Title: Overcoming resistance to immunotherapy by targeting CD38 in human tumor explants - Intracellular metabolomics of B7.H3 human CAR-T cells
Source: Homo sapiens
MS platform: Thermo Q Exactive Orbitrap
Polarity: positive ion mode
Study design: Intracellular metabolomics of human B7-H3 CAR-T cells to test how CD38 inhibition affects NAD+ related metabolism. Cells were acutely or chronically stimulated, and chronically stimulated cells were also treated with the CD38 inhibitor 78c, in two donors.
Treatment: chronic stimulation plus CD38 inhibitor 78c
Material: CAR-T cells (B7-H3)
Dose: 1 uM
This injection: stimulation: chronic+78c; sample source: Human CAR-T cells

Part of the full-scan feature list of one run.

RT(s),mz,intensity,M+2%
128,117.091,3.8e5,-
128,215.126,3.7e5,-
128,204.125,2.4e5,-
129,271.117,1.7e6,-
129,246.243,1.4e6,-
129,212.201,1.4e6,-
129,135.102,1.3e6,-
129,207.124,1.2e6,-
129,242.285,1.1e6,-
129,187.145,9.7e5,-
129,327.202,9.2e5,-
129,250.132,7.6e5,-
129,255.050,6.3e5,-
129,210.088,5.5e5,-
129,353.146,4.2e5,-
129,348.118,2.6e5,-
130,251.176,2.1e6,-
130,231.124,1.8e6,-
130,212.165,1.6e6,-
130,233.125,1.6e6,-
130,156.139,1.6e6,-
130,421.136,1.2e6,-
130,181.061,1.1e6,-
130,155.118,9.6e5,-
130,450.271,8.5e5,-
130,222.124,8.4e5,-
130,130.087,8.4e5,-
130,230.175,8.2e5,-
130,255.107,8.1e5,-
130,218.093,6.3e5,-
130,453.344,6.0e5,-
130,261.135,5.9e5,-
130,167.107,5.8e5,-
130,403.125,5.5e5,-
130,174.077,4.7e5,-
130,202.087,4.4e5,-
130,221.093,4.3e5,-
130,400.245,3.9e5,-
130,165.103,3.8e5,-
130,198.113,3.5e5,-
130,310.249,3.1e5,-
130,362.135,2.7e5,-
131,340.176,1.8e6,-
131,151.087,1.6e6,-
131,324.119,1.3e6,-
131,359.099,8.2e5,-
131,260.135,7.9e5,-
131,226.071,7.3e5,-
131,261.087,6.7e5,-
131,321.131,6.6e5,-
131,161.092,6.4e5,-
131,303.145,6.2e5,-
131,219.113,5.8e5,-
131,218.103,5.4e5,-
131,455.226,5.2e5,-
131,180.102,5.1e5,-
131,304.093,4.7e5,-
131,154.123,4.2e5,-
131,304.130,4.1e5,-
131,281.114,3.8e5,-
131,261.099,3.8e5,-
131,285.072,3.7e5,-
131,435.152,3.6e5,-
131,265.155,3.5e5,-
131,314.161,3.4e5,-
131,318.108,3.2e5,-
131,233.092,2.9e5,-
131,209.139,2.8e5,-
131,241.140,2.5e5,-
132,227.103,2.1e6,-
132,296.125,1.9e6,-
132,265.130,1.8e6,-
132,262.151,1.8e6,-
132,294.109,1.7e6,-
132,338.099,1.7e6,-
132,174.149,1.7e6,-
132,347.085,1.7e6,-
132,284.133,1.6e6,-
132,278.114,1.5e6,-
132,299.149,1.3e6,-
132,181.098,1.2e6,-
132,253.155,1.2e6,-
132,219.057,1.1e6,-
132,211.108,1.1e6,-
132,234.098,8.9e5,-
132,261.131,8.5e5,-
132,176.082,8.3e5,-
132,198.149,8.3e5,-
132,218.212,8.0e5,-
132,276.098,8.0e5,-
132,259.151,7.9e5,-
132,162.076,7.9e5,-
132,323.088,7.6e5,-
132,251.103,7.2e5,-
132,322.104,7.1e5,-
132,340.260,6.8e5,-
132,305.157,6.7e5,-
132,238.083,6.6e5,-
132,165.077,5.8e5,-
132,223.140,5.8e5,-
